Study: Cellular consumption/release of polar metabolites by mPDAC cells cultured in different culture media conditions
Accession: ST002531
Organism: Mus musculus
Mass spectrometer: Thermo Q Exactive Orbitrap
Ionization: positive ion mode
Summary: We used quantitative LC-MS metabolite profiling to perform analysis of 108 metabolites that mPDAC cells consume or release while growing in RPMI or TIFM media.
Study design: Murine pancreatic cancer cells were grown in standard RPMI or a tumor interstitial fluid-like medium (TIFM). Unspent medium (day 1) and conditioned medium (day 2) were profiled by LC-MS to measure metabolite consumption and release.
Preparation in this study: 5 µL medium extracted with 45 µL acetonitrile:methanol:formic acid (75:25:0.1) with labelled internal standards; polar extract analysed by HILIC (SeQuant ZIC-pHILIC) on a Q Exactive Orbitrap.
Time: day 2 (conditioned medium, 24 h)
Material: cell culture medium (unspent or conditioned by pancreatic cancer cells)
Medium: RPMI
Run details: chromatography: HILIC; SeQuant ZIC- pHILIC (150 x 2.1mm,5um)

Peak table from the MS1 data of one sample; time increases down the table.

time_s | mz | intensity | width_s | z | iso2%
642 | 335.037 | 1.0e5 | 7 | - | -
642 | 359.024 | 7.1e4 | 11 | - | -
642 | 277.151 | 6.6e4 | 6 | - | -
642 | 100.087 | 4.6e4 | 16 | - | -
642 | 149.337 | 4.3e4 | 13 | - | -
644 | 139.098 | 1.9e5 | 46 | - | -
644 | 223.049 | 9.9e4 | 18 | - | -
644 | 280.135 | 9.4e4 | 14 | - | -
644 | 174.076 | 6.6e4 | 10 | - | -
644 | 503.163 | 6.4e4 | 10 | - | -
644 | 113.152 | 6.0e4 | 13 | - | -
644 | 204.124 | 6.0e4 | 36 | - | -
645 | 131.118 | 2.6e5 | 19 | - | -
645 | 213.090 | 2.0e5 | 11 | - | -
645 | 122.082 | 8.6e4 | 22 | - | -
645 | 306.182 | 8.4e4 | 22 | - | -
645 | 198.053 | 7.8e4 | 14 | - | -
645 | 668.109 | 4.4e4 | 11 | - | -
645 | 276.145 | 4.3e4 | 23 | - | -
646 | 321.151 | 4.4e5 | 14 | - | -
646 | 255.047 | 3.0e5 | 12 | - | -
646 | 104.103 | 2.5e5 | 6 | - | -
646 | 204.005 | 1.3e5 | 18 | - | -
646 | 174.088 | 1.2e5 | 42 | - | -
646 | 258.139 | 1.1e5 | 12 | - | -
646 | 115.088 | 9.3e4 | 10 | - | -
646 | 103.062 | 8.1e4 | 20 | - | -
646 | 92.071 | 7.2e4 | 37 | - | -
646 | 84.064 | 6.6e4 | 59 | - | -
646 | 250.889 | 5.8e4 | 25 | - | -
646 | 299.185 | 5.1e4 | 7 | - | -
646 | 138.970 | 4.9e4 | 10 | - | -
646 | 85.051 | 4.8e4 | 8 | - | -
647 | 283.154 | 3.7e5 | 13 | - | -
647 | 146.027 | 1.3e5 | 10 | - | -
647 | 317.167 | 1.1e5 | 11 | - | -
647 | 274.093 | 1.1e5 | 8 | - | -
647 | 235.072 | 1.1e5 | 10 | - | -
647 | 865.308 | 6.8e4 | 7 | - | -
647 | 240.171 | 6.4e4 | 23 | - | -
647 | 523.466 | 6.4e4 | 20 | - | -
647 | 177.070 | 5.9e4 | 14 | - | -
647 | 147.115 | 5.2e4 | 14 | - | -
647 | 199.991 | 5.1e4 | 16 | - | -
647 | 186.107 | 5.0e4 | 30 | - | -
647 | 647.459 | 4.8e4 | 8 | - | -
648 | 178.092 | 2.5e5 | 16 | - | -
648 | 245.114 | 2.1e5 | 10 | - | -
648 | 332.096 | 1.9e5 | 10 | - | -
648 | 237.137 | 1.5e5 | 14 | - | -
648 | 277.029 | 1.2e5 | 14 | - | -
648 | 647.128 | 1.2e5 | 12 | - | -
648 | 299.136 | 1.0e5 | 12 | - | -
648 | 298.102 | 8.4e4 | 10 | - | -
648 | 254.144 | 8.2e4 | 10 | - | -
648 | 159.592 | 7.2e4 | 12 | - | -
648 | 662.499 | 6.3e4 | 7 | - | -
648 | 195.079 | 6.2e4 | 12 | - | -
648 | 205.082 | 5.9e4 | 10 | - | -
648 | 260.161 | 5.2e4 | 14 | - | -
648 | 186.113 | 5.0e4 | 10 | - | -
650 | 285.169 | 4.9e5 | 12 | - | -
650 | 112.158 | 3.0e5 | 18 | - | -
650 | 642.173 | 1.8e5 | 13 | - | -
650 | 105.104 | 1.6e5 | 19 | - | -
650 | 182.085 | 1.4e5 | 19 | - | -
650 | 114.161 | 1.3e5 | 16 | - | -
650 | 335.158 | 1.2e5 | 28 | - | -
650 | 638.139 | 1.0e5 | 14 | - | -
650 | 313.200 | 8.6e4 | 10 | - | -
650 | 394.353 | 5.6e4 | 31 | - | -
650 | 168.069 | 5.2e4 | 25 | - | -
651 | 109.124 | 4.8e5 | 19 | - | -
651 | 286.153 | 3.4e5 | 24 | - | -
651 | 625.146 | 1.4e5 | 12 | - | -
651 | 320.035 | 1.1e5 | 16 | - | -
651 | 189.124 | 6.0e4 | 32 | - | -
651 | 96.096 | 5.8e4 | 10 | - | -
651 | 101.116 | 5.5e4 | 32 | - | -
651 | 276.167 | 5.2e4 | 10 | - | -
651 | 669.111 | 4.9e4 | 6 | - | -
651 | 351.152 | 4.5e4 | 16 | - | -
651 | 123.456 | 4.3e4 | 12 | - | -
652 | 261.122 | 4.0e5 | 26 | - | -
652 | 104.111 | 3.3e5 | 14 | - | -
652 | 298.053 | 3.0e5 | 18 | - | -
652 | 113.168 | 2.7e5 | 18 | - | -
652 | 113.161 | 2.2e5 | 10 | - | -
652 | 400.888 | 1.4e5 | 19 | - | -
652 | 161.094 | 1.2e5 | 23 | - | -
652 | 104.117 | 1.1e5 | 11 | - | -
652 | 191.141 | 9.7e4 | 16 | - | -
652 | 113.174 | 8.3e4 | 14 | - | -
652 | 202.108 | 6.4e4 | 19 | - | -
652 | 113.154 | 6.2e4 | 18 | - | -
652 | 168.946 | 5.4e4 | 18 | - | -
652 | 216.124 | 4.6e4 | 12 | - | -
653 | 104.110 | 2.7e5 | 20 | - | -
653 | 104.074 | 7.6e4 | 20 | - | -
653 | 115.168 | 6.9e4 | 17 | - | -
